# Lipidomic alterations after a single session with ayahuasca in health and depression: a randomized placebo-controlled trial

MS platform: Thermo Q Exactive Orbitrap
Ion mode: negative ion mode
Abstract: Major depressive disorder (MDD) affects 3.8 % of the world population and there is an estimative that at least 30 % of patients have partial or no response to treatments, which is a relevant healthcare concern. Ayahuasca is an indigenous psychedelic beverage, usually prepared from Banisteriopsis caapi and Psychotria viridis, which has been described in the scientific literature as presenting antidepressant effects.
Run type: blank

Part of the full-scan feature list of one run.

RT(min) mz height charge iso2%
13.53 313.130 1.6e5 - -
13.54 429.249 3.0e5 - -
13.54 610.307 2.8e5 - -
13.54 313.165 2.5e5 - -
13.54 429.213 2.2e5 - -
13.54 409.164 2.1e5 - -
13.54 482.225 1.9e5 - -
13.54 523.231 1.9e5 - -
13.54 533.295 1.7e5 - -
13.56 345.034 3.7e5 - -
13.56 375.202 3.4e5 - -
13.56 209.969 3.4e5 - -
13.56 188.005 2.6e5 - -
13.56 478.229 2.5e5 - -
13.56 487.254 2.5e5 - -
13.56 433.244 2.4e5 - -
13.56 473.239 2.4e5 - -
13.56 506.224 2.1e5 - -
13.56 445.208 2.1e5 - -
13.56 139.007 2.0e5 - -
13.56 353.137 2.0e5 - -
13.56 457.244 1.9e5 - -
13.56 287.114 1.8e5 - -
13.56 457.280 1.8e5 - -
13.56 471.259 1.8e5 - -
13.56 477.271 1.6e5 - -
13.56 213.016 1.3e5 - -
13.57 473.276 3.4e5 - -
13.57 503.286 3.3e5 - -
13.57 389.182 3.3e5 - -
13.57 365.137 3.3e5 - -
13.57 445.244 3.1e5 - -
13.57 489.270 3.0e5 - -
13.57 475.255 2.9e5 - -
13.57 461.240 2.8e5 - -
13.57 403.233 2.8e5 - -
13.57 522.255 2.6e5 - -
13.57 468.307 2.1e5 - -
13.57 538.286 2.0e5 - -
13.57 405.213 2.0e5 - -
13.57 452.214 1.7e5 - -
13.57 129.976 1.7e5 - -
13.57 524.271 1.3e5 - -
13.58 447.224 2.3e5 - -
13.58 379.197 2.1e5 - -
13.58 475.291 2.1e5 - -
13.58 373.223 2.0e5 - -
13.58 347.171 2.0e5 - -
13.58 371.171 1.9e5 - -
13.58 243.160 1.8e5 - -
13.58 421.051 1.8e5 - -
13.58 301.202 1.6e5 - -
13.58 447.260 1.5e5 - -
13.58 583.289 1.5e5 - -
13.59 231.087 3.6e5 - -
13.59 236.971 2.2e5 - -
13.59 433.208 2.2e5 - -
13.59 389.218 2.2e5 - -
13.59 283.191 1.5e5 - -
13.59 427.002 1.4e5 - -
13.60 125.900 3.9e5 - -
13.60 141.022 3.8e5 - -
13.60 283.155 1.4e5 - -
13.60 630.958 1.3e5 - -
13.60 455.206 1.3e5 - -
13.60 413.219 1.2e5 - -
13.62 531.317 2.5e5 - -
13.62 216.983 2.4e5 - -
13.62 589.360 1.7e5 - -
13.62 361.223 1.7e5 - -
13.62 610.309 1.6e5 - -
13.63 751.569 3.7e5 - -
13.63 141.010 3.2e5 - -
13.63 419.265 2.1e5 - -
13.63 315.181 1.8e5 - -
13.63 543.283 1.7e5 - -
13.63 380.033 1.5e5 - -
13.63 550.286 1.4e5 - -
13.64 391.197 2.2e5 - -
13.64 224.023 1.5e5 - -
13.64 100.934 1.4e5 - -
13.64 682.011 1.3e5 - -
13.66 643.555 4.0e5 - -
13.66 660.553 3.9e5 - -
13.66 683.594 3.8e5 - -
13.66 467.313 3.1e5 - -
13.66 508.356 1.8e5 - -
13.66 855.981 1.5e5 - -
13.66 411.179 1.5e5 - -
13.66 167.071 1.4e5 - -
13.66 385.187 1.2e5 - -
13.66 137.061 1.0e5 - -
13.67 217.020 3.3e5 - -
13.67 145.087 1.9e5 - -
13.67 409.163 1.5e5 - -
13.67 127.897 1.3e5 - -
13.67 255.124 1.1e5 - -
13.68 264.946 4.8e5 - -
13.68 136.863 4.2e5 - -
13.68 125.900 3.9e5 - -
